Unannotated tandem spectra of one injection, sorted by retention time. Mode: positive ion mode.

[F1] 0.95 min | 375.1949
(126.0918 | 34); (127.0942 | 6); (144.0792 | 8); (146.0597 | 47); (154.0856 | 16); (157.0615 | 9); (188.0699 | 100); (189.0742 | 18); (201.1210 | 6); (205.0971 | 26)

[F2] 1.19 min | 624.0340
(393.9701 | 3); (413.9749 | 3); (477.9886 | 6); (540.0072 | 12); (558.0161 | 5); (622.0294 | 100)

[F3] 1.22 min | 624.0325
(393.9683 | 4); (455.9869 | 4); (477.9873 | 5); (540.0051 | 14); (558.0139 | 4); (622.0285 | 100)

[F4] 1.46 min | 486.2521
(130.0827 | 29); (143.1167 | 39); (183.1130 | 42); (187.0859 | 30); (187.1084 | 100); (188.1104 | 40); (197.1268 | 41); (201.1245 | 34); (215.1387 | 32); (245.1151 | 61)

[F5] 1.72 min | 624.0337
(393.9695 | 3); (413.9750 | 3); (475.9910 | 4); (477.9870 | 5); (540.0053 | 13); (558.0159 | 5); (622.0286 | 100); (624.0301 | 4)

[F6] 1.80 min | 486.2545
(129.1039 | 18); (143.1174 | 35); (171.1119 | 31); (187.1063 | 100); (201.1212 | 17); (209.0902 | 17); (223.1472 | 19); (229.1595 | 17); (245.1145 | 40); (314.1339 | 21)

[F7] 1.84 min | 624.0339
(393.9704 | 3); (455.9843 | 4); (477.9883 | 6); (540.0054 | 16); (558.0169 | 4); (622.0292 | 100)

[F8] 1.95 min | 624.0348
(393.9698 | 5); (455.9865 | 4); (475.9932 | 4); (477.9889 | 7); (540.0049 | 16); (558.0147 | 7); (622.0291 | 100); (624.0333 | 3)

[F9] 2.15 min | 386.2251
(110.0697 | 45); (136.1097 | 26); (156.0755 | 31); (159.0884 | 27); (172.1076 | 25); (185.0890 | 24); (223.1093 | 25); (275.0276 | 26); (340.2204 | 35); (386.2269 | 100)

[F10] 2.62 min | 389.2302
(110.0708 | 100); (120.0807 | 91); (129.1027 | 66); (130.0867 | 36); (136.0745 | 68); (215.1394 | 69); (218.0762 | 40); (230.1453 | 38); (299.1636 | 34); (312.2174 | 59)

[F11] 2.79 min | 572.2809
(110.0712 | 43); (120.0788 | 19); (129.1006 | 21); (145.0579 | 15); (156.0753 | 100); (230.1342 | 18); (255.1477 | 27); (360.1459 | 18); (489.2166 | 13); (572.2791 | 39)

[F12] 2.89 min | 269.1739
(105.0683 | 56); (107.0878 | 54); (110.0735 | 44); (120.0820 | 53); (131.0831 | 51); (133.1022 | 100); (173.1317 | 63); (175.1154 | 50); (179.1057 | 58); (191.1418 | 45)

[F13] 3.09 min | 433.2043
(110.0724 | 6); (129.1037 | 13); (130.0849 | 6); (132.0826 | 6); (141.1002 | 6); (156.0751 | 6); (174.0782 | 6); (201.1232 | 6); (291.1867 | 6); (433.2036 | 100)

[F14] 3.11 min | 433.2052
(120.0814 | 12); (129.1029 | 12); (130.0829 | 8); (136.0769 | 11); (159.1082 | 10); (173.1263 | 8); (187.1075 | 8); (197.1291 | 9); (201.1249 | 12); (433.2034 | 100)

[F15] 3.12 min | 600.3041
(116.0689 | 59); (129.1010 | 74); (130.0494 | 100); (147.0765 | 81); (170.0433 | 68); (173.1294 | 89); (187.0683 | 92); (201.1241 | 73); (204.0971 | 100); (212.1028 | 66)

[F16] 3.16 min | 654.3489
(126.0537 | 67); (136.0742 | 48); (138.0543 | 47); (171.1120 | 80); (199.1068 | 100); (204.0874 | 90); (215.1366 | 66); (312.1938 | 54); (530.7905 | 51); (581.8182 | 53)

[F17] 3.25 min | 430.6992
(120.0799 | 61); (129.1024 | 100); (136.0753 | 99); (143.1176 | 57); (156.0744 | 48); (157.1354 | 39); (173.1267 | 69); (183.1129 | 42); (201.1209 | 65); (243.1347 | 79)

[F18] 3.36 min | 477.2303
(120.0808 | 3); (145.0287 | 6); (177.0546 | 11); (221.0804 | 83); (222.0838 | 14); (417.1533 | 3); (477.2302 | 100)

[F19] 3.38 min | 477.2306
(110.0699 | 3); (136.0741 | 6); (145.0281 | 4); (159.1133 | 3); (177.0555 | 7); (187.1439 | 2); (201.1231 | 3); (221.0806 | 62); (222.0835 | 7); (477.2309 | 100)

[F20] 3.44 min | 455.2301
(110.0722 | 65); (120.0806 | 93); (129.1027 | 75); (130.0869 | 45); (136.0761 | 89); (146.0596 | 100); (172.0811 | 54); (180.1027 | 49); (215.1370 | 97); (455.2241 | 47)

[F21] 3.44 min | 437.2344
(110.0685 | 17); (120.0811 | 21); (129.1011 | 27); (136.0785 | 16); (147.1112 | 20); (175.1161 | 21); (187.1076 | 23); (197.1267 | 15); (201.1214 | 21); (437.2343 | 100)

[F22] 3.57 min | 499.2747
(110.0684 | 43); (133.0875 | 67); (136.0748 | 100); (155.0694 | 100); (185.1321 | 47); (195.0771 | 49); (199.1819 | 44); (236.1072 | 42); (287.1517 | 54); (488.2410 | 67)

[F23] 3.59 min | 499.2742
(120.0810 | 64); (129.1018 | 60); (136.0770 | 66); (187.0714 | 62); (199.1809 | 100); (203.1014 | 65); (215.1399 | 63); (237.1350 | 78); (352.1649 | 77); (488.2413 | 70)

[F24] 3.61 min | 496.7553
(120.0808 | 83); (130.0842 | 50); (136.0745 | 100); (159.0898 | 47); (173.1278 | 84); (199.1809 | 69); (201.1221 | 61); (215.1380 | 54); (327.1252 | 46); (488.2443 | 54)

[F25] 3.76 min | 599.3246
(120.0820 | 16); (129.1029 | 11); (169.0615 | 7); (171.1107 | 7); (215.1390 | 11); (229.1558 | 9); (242.1457 | 11); (243.1350 | 7); (313.1525 | 7); (599.3238 | 100)

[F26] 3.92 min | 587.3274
(129.1010 | 17); (173.0561 | 51); (199.1795 | 18); (216.0989 | 31); (229.1164 | 23); (244.0928 | 100); (286.1393 | 18); (329.1861 | 17); (357.1750 | 35); (585.2857 | 52)

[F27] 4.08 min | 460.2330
(120.0795 | 8); (131.0461 | 6); (137.0590 | 8); (233.0808 | 6); (246.0873 | 9); (247.0966 | 6); (383.1476 | 13); (401.1588 | 100); (402.1628 | 25); (403.1669 | 6)

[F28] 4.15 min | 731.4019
(120.0799 | 3); (133.0841 | 4); (177.1121 | 3); (180.1000 | 3); (187.1444 | 3); (229.1526 | 5); (259.1035 | 3); (385.2033 | 3); (729.8831 | 3); (731.4014 | 100)

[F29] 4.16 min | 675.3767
(111.0445 | 40); (129.1015 | 45); (133.0845 | 100); (136.0769 | 49); (155.0709 | 91); (177.1096 | 83); (215.1379 | 100); (235.1085 | 36); (360.1602 | 57); (673.3397 | 62)

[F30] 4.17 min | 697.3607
(120.0787 | 1); (129.1016 | 2); (136.0763 | 3); (159.0895 | 2); (175.1180 | 1); (189.1212 | 1); (197.1265 | 2); (215.1353 | 2); (235.1069 | 2); (697.3605 | 100)

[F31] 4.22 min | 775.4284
(120.0783 | 1); (133.0834 | 1); (187.0703 | 1); (300.1541 | 2); (301.1489 | 1); (303.1653 | 1); (371.2258 | 1); (399.2104 | 1); (542.2792 | 2); (775.4280 | 100)

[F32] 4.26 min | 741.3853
(129.1011 | 2); (130.0637 | 1); (133.0864 | 1); (186.0758 | 1); (211.1445 | 1); (213.0854 | 1); (323.1457 | 1); (379.1748 | 1); (464.2046 | 1); (741.3854 | 100)

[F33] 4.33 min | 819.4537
(120.0808 | 1); (132.1000 | 1); (133.0846 | 2); (136.0745 | 2); (157.1324 | 1); (201.1265 | 1); (221.1382 | 1); (229.1140 | 1); (272.1725 | 1); (819.4543 | 100)

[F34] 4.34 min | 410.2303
(110.0690 | 39); (120.0799 | 100); (130.0621 | 48); (133.0860 | 42); (136.0752 | 36); (148.1101 | 43); (180.1015 | 41); (349.1839 | 45); (361.1801 | 63); (393.2075 | 50)

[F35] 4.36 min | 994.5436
(227.1742 | 6); (379.1992 | 3); (574.2656 | 4); (671.3210 | 16); (672.3273 | 7); (768.3763 | 100); (769.3774 | 43); (770.3815 | 8); (771.3821 | 4); (994.5439 | 17)

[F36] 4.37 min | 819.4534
(129.0992 | 7); (133.0842 | 9); (181.0602 | 7); (229.1193 | 8); (297.1252 | 7); (331.1286 | 7); (344.1788 | 9); (417.1570 | 8); (816.3746 | 8); (819.4557 | 100)

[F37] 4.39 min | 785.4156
(110.0754 | 3); (129.1018 | 2); (180.1055 | 3); (201.1210 | 4); (268.1679 | 3); (303.1743 | 3); (402.2138 | 3); (782.3273 | 3); (782.3987 | 3); (785.4154 | 100)

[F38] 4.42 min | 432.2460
(120.0809 | 72); (133.0858 | 100); (164.1108 | 76); (180.1013 | 54); (188.0682 | 58); (305.1590 | 74); (317.1599 | 54); (349.1828 | 66); (361.1855 | 67); (393.2106 | 89)

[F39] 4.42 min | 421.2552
(120.0814 | 7); (124.0767 | 10); (129.1051 | 4); (130.0664 | 5); (133.0873 | 8); (136.0723 | 6); (145.0860 | 8); (180.1031 | 100); (181.1047 | 5); (303.1735 | 13)

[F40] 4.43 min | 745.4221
(110.0725 | 6); (120.0820 | 7); (180.1024 | 6); (201.1262 | 6); (216.0986 | 6); (279.1351 | 6); (339.1707 | 7); (342.1943 | 6); (742.3906 | 6); (745.4228 | 100)

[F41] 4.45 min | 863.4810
(102.0580 | 6); (120.0806 | 7); (159.0767 | 5); (203.0988 | 5); (229.1567 | 7); (245.1122 | 7); (330.1919 | 6); (492.2358 | 6); (585.2900 | 6); (863.4825 | 100)

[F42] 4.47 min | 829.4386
(133.0847 | 3); (147.0598 | 3); (151.0871 | 2); (155.0838 | 3); (263.1383 | 3); (292.1574 | 3); (341.1523 | 2); (500.2423 | 2); (809.3831 | 3); (829.4395 | 100)

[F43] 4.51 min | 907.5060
(120.0793 | 2); (133.0845 | 5); (157.1374 | 2); (180.0933 | 2); (337.1622 | 2); (341.1460 | 2); (369.1075 | 2); (558.7320 | 2); (766.3311 | 2); (907.5064 | 100)

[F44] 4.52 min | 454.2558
(120.0812 | 70); (199.1821 | 67); (217.1041 | 70); (229.1551 | 97); (349.1798 | 66); (361.1747 | 68); (393.2090 | 77); (405.2050 | 76); (437.2341 | 100); (449.2404 | 88)

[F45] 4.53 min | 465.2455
(110.0729 | 35); (129.1010 | 35); (136.0764 | 39); (159.0907 | 53); (188.0713 | 54); (393.2083 | 49); (437.2328 | 36); (462.2371 | 63); (463.2380 | 50); (465.2444 | 100)

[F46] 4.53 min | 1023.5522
(116.0694 | 3); (133.0853 | 3); (204.0862 | 3); (229.1580 | 3); (244.1288 | 3); (303.1651 | 3); (539.1910 | 3); (843.3486 | 3); (909.2513 | 3); (1023.5516 | 100)

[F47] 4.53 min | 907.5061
(136.0737 | 13); (159.0894 | 12); (187.1052 | 9); (203.1014 | 14); (221.1102 | 14); (229.1533 | 9); (234.1204 | 11); (243.1253 | 8); (263.1465 | 9); (907.5092 | 100)

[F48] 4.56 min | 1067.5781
(133.0857 | 4); (177.1123 | 4); (268.1094 | 2); (287.1482 | 2); (331.1732 | 2); (352.1300 | 2); (969.8421 | 2); (1063.6150 | 3); (1064.6345 | 2); (1067.5795 | 100)

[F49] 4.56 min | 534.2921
(129.1008 | 72); (133.0841 | 100); (136.0743 | 65); (156.0742 | 62); (180.1028 | 63); (217.1021 | 81); (261.1288 | 84); (305.1569 | 62); (349.1809 | 99); (393.2133 | 98)

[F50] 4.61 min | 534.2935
(111.0439 | 68); (120.0790 | 84); (129.1021 | 80); (133.0839 | 81); (180.1005 | 80); (217.1048 | 59); (305.1589 | 61); (393.2087 | 52); (437.2357 | 100); (481.2595 | 67)

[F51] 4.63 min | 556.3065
(133.0857 | 98); (137.0574 | 49); (180.1007 | 63); (199.1004 | 40); (215.1366 | 37); (261.1299 | 68); (305.1556 | 38); (349.1845 | 45); (393.2099 | 100); (437.2365 | 75)

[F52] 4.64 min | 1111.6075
(133.0837 | 4); (159.0898 | 3); (178.1119 | 3); (204.0829 | 2); (221.1387 | 2); (223.1418 | 3); (301.1103 | 3); (331.1751 | 2); (623.3082 | 2); (1111.6091 | 100)

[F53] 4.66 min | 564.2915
(111.0438 | 11); (120.0802 | 12); (133.0858 | 18); (180.1012 | 16); (243.1226 | 11); (261.1336 | 8); (305.1578 | 14); (393.2097 | 13); (542.2786 | 16); (564.2922 | 100)

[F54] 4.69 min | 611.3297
(136.0768 | 15); (147.0776 | 13); (180.1023 | 29); (244.1306 | 17); (305.1573 | 15); (393.2177 | 14); (608.3201 | 40); (608.8212 | 39); (609.3274 | 18); (611.3298 | 100)

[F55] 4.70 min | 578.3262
(133.0873 | 87); (180.1021 | 45); (201.1271 | 43); (217.1055 | 90); (261.1309 | 51); (305.1602 | 72); (349.1868 | 69); (393.2124 | 100); (437.2379 | 77); (481.2648 | 52)

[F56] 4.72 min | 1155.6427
(133.0878 | 5); (177.1147 | 4); (178.1196 | 2); (283.1818 | 3); (287.1467 | 3); (302.1596 | 2); (314.1581 | 2); (376.2143 | 2); (1151.6921 | 2); (1155.6436 | 100)

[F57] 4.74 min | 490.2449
(120.0797 | 3); (137.0601 | 11); (175.0403 | 4); (207.0650 | 6); (251.0919 | 100); (252.0958 | 12); (490.2460 | 4)

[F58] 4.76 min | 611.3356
(133.0854 | 14); (177.1139 | 7); (217.1056 | 6); (261.1287 | 7); (481.2664 | 6); (608.3197 | 32); (608.8203 | 41); (609.3204 | 21); (609.8256 | 9); (611.3278 | 100)

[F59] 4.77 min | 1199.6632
(133.0865 | 7); (134.0865 | 2); (177.1073 | 4); (187.1155 | 2); (287.1464 | 3); (332.1716 | 2); (375.1968 | 3); (1140.1750 | 2); (1195.7155 | 2); (1199.6654 | 100)

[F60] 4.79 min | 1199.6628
(169.1036 | 2); (177.1117 | 3); (185.0764 | 2); (287.1470 | 3); (331.1819 | 4); (376.2100 | 3); (422.1727 | 2); (520.2769 | 2); (607.2562 | 3); (1199.6631 | 100)

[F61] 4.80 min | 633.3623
(111.0446 | 27); (133.0867 | 100); (166.0864 | 23); (177.1116 | 31); (349.1808 | 23); (393.2068 | 21); (608.3186 | 22); (630.3275 | 90); (630.8313 | 99); (631.3359 | 28)

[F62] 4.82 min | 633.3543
(133.0851 | 76); (155.0695 | 27); (177.1129 | 34); (261.1290 | 23); (349.1819 | 21); (393.2075 | 21); (630.3301 | 100); (630.8315 | 92); (631.3297 | 61); (631.8328 | 34)

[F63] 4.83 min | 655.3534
(129.1028 | 13); (133.0869 | 38); (177.1122 | 13); (180.1015 | 15); (341.1464 | 9); (375.1942 | 10); (652.3414 | 37); (652.8438 | 28); (653.3484 | 24); (655.3499 | 100)

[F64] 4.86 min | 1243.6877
(157.0803 | 5); (163.0527 | 3); (177.1113 | 6); (187.0714 | 3); (243.1187 | 4); (331.1747 | 4); (332.1726 | 5); (394.1096 | 4); (876.3032 | 4); (1243.6876 | 100)

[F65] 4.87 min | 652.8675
(133.0848 | 100); (175.0935 | 39); (177.1110 | 61); (261.1303 | 38); (305.1570 | 59); (349.1821 | 39); (393.2078 | 63); (437.2364 | 64); (481.2583 | 42); (525.2856 | 36)

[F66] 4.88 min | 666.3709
(133.0848 | 100); (155.0695 | 49); (173.0791 | 49); (177.1107 | 55); (180.0999 | 59); (229.1557 | 53); (243.1223 | 46); (393.2112 | 81); (437.2341 | 91); (481.2663 | 50)

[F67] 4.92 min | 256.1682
(168.0796 | 60); (169.0816 | 9); (170.0953 | 7); (182.0940 | 5); (212.1061 | 28); (212.1416 | 100); (213.1448 | 19); (226.1172 | 5); (238.1586 | 10); (256.1686 | 86)

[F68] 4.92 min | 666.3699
(120.0816 | 36); (133.0855 | 100); (136.0765 | 32); (177.1103 | 38); (217.1056 | 24); (261.1292 | 39); (305.1577 | 38); (349.1800 | 39); (437.2333 | 60); (525.2866 | 30)

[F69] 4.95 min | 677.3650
(133.0842 | 9); (177.1105 | 7); (349.1816 | 6); (393.2068 | 6); (437.2314 | 6); (481.2564 | 6); (674.3521 | 24); (674.8539 | 16); (675.3578 | 9); (677.3598 | 100)

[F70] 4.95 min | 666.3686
(133.0847 | 100); (177.1110 | 43); (180.1004 | 26); (261.1294 | 55); (305.1556 | 35); (349.1815 | 35); (393.2040 | 52); (437.2319 | 67); (481.2600 | 53); (525.2859 | 32)

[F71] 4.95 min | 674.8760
(133.0845 | 100); (177.1104 | 58); (229.1535 | 42); (261.1294 | 40); (305.1554 | 32); (349.1799 | 42); (393.2070 | 39); (437.2309 | 74); (481.2575 | 65); (525.2863 | 35)

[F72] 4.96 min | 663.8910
(133.0848 | 100); (137.0579 | 31); (177.1090 | 82); (215.1370 | 30); (261.1295 | 41); (305.1536 | 41); (349.1802 | 37); (393.2068 | 50); (437.2323 | 58); (481.2575 | 65)

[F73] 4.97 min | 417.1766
(107.0481 | 67); (130.0637 | 32); (146.0588 | 14); (188.0686 | 100); (189.0711 | 14); (205.0960 | 6); (234.0895 | 18); (248.1038 | 8); (294.1098 | 51); (295.1115 | 13)

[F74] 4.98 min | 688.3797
(133.0844 | 100); (199.0911 | 58); (261.1263 | 54); (301.1551 | 56); (305.1515 | 77); (349.1772 | 70); (393.2024 | 90); (437.2354 | 74); (481.2582 | 82); (525.2758 | 72)

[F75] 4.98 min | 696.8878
(133.0845 | 100); (137.0591 | 19); (177.1091 | 51); (217.1023 | 19); (261.1263 | 23); (305.1524 | 37); (393.2065 | 18); (437.2332 | 30); (481.2554 | 24); (525.2823 | 19)

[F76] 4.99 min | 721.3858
(133.0851 | 31); (137.0571 | 11); (177.1107 | 19); (213.1209 | 25); (393.2040 | 12); (481.2568 | 12); (718.3754 | 46); (718.8726 | 18); (719.3824 | 12); (721.3836 | 100)

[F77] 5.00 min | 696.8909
(133.0849 | 100); (177.1104 | 47); (199.0940 | 28); (305.1537 | 38); (349.1829 | 30); (393.2065 | 33); (437.2330 | 35); (481.2556 | 34); (525.2852 | 54); (569.3126 | 32)

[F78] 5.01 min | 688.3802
(133.0847 | 100); (155.0692 | 26); (177.1102 | 65); (261.1276 | 37); (305.1524 | 33); (349.1788 | 24); (393.2079 | 31); (437.2328 | 43); (481.2582 | 37); (525.2823 | 47)

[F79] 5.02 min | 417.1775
(107.0484 | 59); (120.0787 | 13); (130.0638 | 47); (146.0592 | 25); (188.0690 | 100); (234.0897 | 39); (236.1037 | 20); (261.0973 | 15); (294.1089 | 68); (295.1151 | 13)

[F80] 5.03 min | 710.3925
(120.0794 | 63); (133.0840 | 82); (177.1089 | 66); (195.1194 | 43); (221.1325 | 37); (247.1422 | 36); (261.1262 | 39); (305.1552 | 40); (437.2307 | 100); (481.2544 | 52)

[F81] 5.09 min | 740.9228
(133.0851 | 100); (177.1112 | 79); (215.1370 | 37); (305.1543 | 38); (349.1812 | 37); (375.2003 | 28); (393.2064 | 41); (481.2552 | 53); (525.2851 | 32); (569.3173 | 28)

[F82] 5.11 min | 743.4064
(133.0858 | 25); (177.1128 | 17); (305.1536 | 12); (349.1835 | 12); (481.2565 | 20); (525.2876 | 17); (740.3947 | 32); (740.8985 | 18); (741.3947 | 15); (743.4016 | 100)

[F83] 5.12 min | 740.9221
(133.0851 | 100); (137.0604 | 33); (155.0678 | 40); (177.1113 | 29); (178.1142 | 34); (229.1504 | 33); (349.1794 | 31); (419.2244 | 31); (437.2351 | 39); (481.2628 | 39)

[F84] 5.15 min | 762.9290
(133.0849 | 94); (155.0718 | 48); (177.1116 | 54); (180.1018 | 81); (305.1515 | 99); (393.2051 | 74); (437.2292 | 48); (481.2620 | 84); (525.2828 | 100); (613.3408 | 53)

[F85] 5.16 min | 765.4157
(133.0847 | 21); (177.1122 | 14); (180.0997 | 12); (261.1273 | 13); (393.2055 | 8); (481.2560 | 10); (525.2817 | 13); (762.4067 | 14); (762.9072 | 23); (765.4120 | 100)

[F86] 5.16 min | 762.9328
(133.0848 | 95); (177.1119 | 100); (180.1000 | 42); (244.1261 | 45); (245.1149 | 39); (303.1676 | 37); (349.1808 | 48); (463.2422 | 48); (481.2588 | 51); (613.3351 | 39)

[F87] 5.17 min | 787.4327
(133.0834 | 14); (138.0862 | 7); (177.1101 | 11); (229.1500 | 7); (393.2108 | 10); (482.2647 | 10); (784.4138 | 9); (784.9161 | 17); (785.4215 | 17); (787.4247 | 100)

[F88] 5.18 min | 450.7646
(142.0849 | 29); (159.0900 | 41); (180.1020 | 26); (187.1057 | 100); (188.1046 | 20); (239.1483 | 52); (298.1620 | 25); (301.1522 | 19); (344.1674 | 25); (361.1959 | 21)

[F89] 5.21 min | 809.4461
(120.0811 | 27); (129.1011 | 16); (133.0856 | 35); (229.1515 | 19); (235.1093 | 16); (393.2049 | 15); (437.2359 | 15); (806.4341 | 21); (806.9412 | 21); (809.4415 | 100)

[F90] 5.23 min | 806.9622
(133.0849 | 100); (136.0780 | 36); (177.1115 | 40); (217.1370 | 41); (229.1580 | 35); (287.1481 | 45); (393.2083 | 42); (437.2332 | 35); (569.3091 | 46); (778.4088 | 36)

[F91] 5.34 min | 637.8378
(120.0820 | 23); (185.1631 | 21); (198.1200 | 17); (209.0879 | 17); (226.1167 | 45); (229.1529 | 100); (333.1527 | 19); (355.1598 | 33); (502.2271 | 18); (635.3179 | 15)

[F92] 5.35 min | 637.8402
(132.1008 | 14); (180.0996 | 15); (185.1641 | 17); (186.0858 | 23); (209.0914 | 17); (226.1174 | 15); (229.1530 | 100); (230.1576 | 28); (333.1526 | 18); (355.1588 | 39)

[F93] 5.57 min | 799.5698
(143.1168 | 27); (217.1193 | 93); (229.1554 | 30); (300.1546 | 23); (337.2525 | 43); (355.2614 | 84); (356.2669 | 46); (373.2717 | 100); (374.2768 | 41); (470.2574 | 26)

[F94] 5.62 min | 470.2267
(110.0719 | 7); (124.0728 | 7); (130.0635 | 6); (180.1015 | 15); (180.1234 | 18); (289.1561 | 11); (299.1371 | 7); (317.1529 | 6); (345.1424 | 100); (346.1453 | 19)

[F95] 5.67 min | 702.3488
(180.1010 | 32); (245.1070 | 17); (277.1185 | 27); (303.1676 | 22); (437.1718 | 32); (452.1762 | 16); (454.1981 | 100); (455.1994 | 34); (578.2723 | 61); (702.3500 | 93)

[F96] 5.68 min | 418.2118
(124.0732 | 19); (137.1083 | 16); (138.0944 | 16); (166.0901 | 26); (180.1017 | 49); (193.0954 | 43); (294.1366 | 100); (295.1409 | 18); (343.1692 | 25); (416.3399 | 17)

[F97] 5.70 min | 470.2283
(110.0694 | 11); (147.1128 | 8); (166.0843 | 8); (180.1030 | 16); (285.1228 | 7); (289.1528 | 12); (344.1696 | 7); (345.1438 | 100); (346.1477 | 36); (347.1496 | 8)

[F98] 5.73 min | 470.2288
(121.1027 | 25); (167.0848 | 16); (180.1020 | 22); (201.1642 | 20); (281.2276 | 20); (308.0908 | 16); (343.1649 | 21); (345.1437 | 100); (346.1428 | 20); (347.1477 | 17)

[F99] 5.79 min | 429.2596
(129.1038 | 11); (137.0588 | 15); (146.0242 | 11); (151.1140 | 13); (180.1005 | 18); (227.1128 | 11); (271.1584 | 11); (283.1430 | 10); (304.1152 | 11); (429.2614 | 100)

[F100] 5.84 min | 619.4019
(393.9666 | 22); (413.9736 | 26); (415.9717 | 15); (455.9831 | 31); (475.9888 | 26); (477.9842 | 32); (540.0015 | 100); (558.0154 | 31); (565.3679 | 14); (619.4070 | 27)

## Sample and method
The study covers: Homo sapiens, Rattus norvegicus
Acquired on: maXis
Preparation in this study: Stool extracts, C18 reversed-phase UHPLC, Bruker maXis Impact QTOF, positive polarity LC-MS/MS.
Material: stool
Method: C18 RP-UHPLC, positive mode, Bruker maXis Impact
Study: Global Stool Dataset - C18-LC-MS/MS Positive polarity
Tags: Stool
